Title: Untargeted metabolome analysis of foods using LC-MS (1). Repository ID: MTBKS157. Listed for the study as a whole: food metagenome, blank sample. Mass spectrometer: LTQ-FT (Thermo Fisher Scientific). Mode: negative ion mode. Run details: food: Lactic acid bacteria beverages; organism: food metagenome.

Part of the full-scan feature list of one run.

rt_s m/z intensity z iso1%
5876 1078.769 1.2e4 1 67
5876 804.506 1.1e4 1 39
5876 794.478 1.0e4 1 39
5876 854.489 7.9e3 1 58
5876 1088.797 7.1e3 1 87
5876 490.130 5.3e3 - -
5876 798.428 4.5e3 1 28
5876 492.127 4.4e3 - -
5876 550.142 4.0e3 - -
5876 524.193 3.8e3 - -
5876 613.784 3.8e3 - -
5879 532.131 5.1e3 1 17
5901 784.449 2.5e4 1 41
5901 1078.769 5.3e3 1 71
5901 854.489 4.6e3 1 41
5901 794.478 4.1e3 1 36
5918 299.259 7.2e3 - -
5928 315.254 3.7e3 - -
5935 299.259 8.5e3 - -
5939 265.148 1.0e4 - -
5942 341.109 9.2e3 - -
5946 315.254 4.3e3 - -
5959 299.259 9.3e3 - -
5962 784.449 1.7e4 1 40
5962 1078.770 4.8e3 1 69
5962 532.131 4.3e3 - -
5969 407.266 1.1e4 - -
5972 341.109 8.5e3 - -
5988 299.259 1.1e4 - -
6002 315.254 8.0e3 - -
6011 299.259 1.9e4 - -
6011 377.086 9.7e3 - -
6011 339.236 5.8e3 - -
6014 341.109 1.7e4 1 13
6014 297.153 7.4e3 - -
6014 690.524 3.5e3 - -
6016 407.266 2.3e4 - -
6016 315.254 1.1e4 - -
6016 339.200 6.7e3 - -
6016 454.274 4.8e3 - -
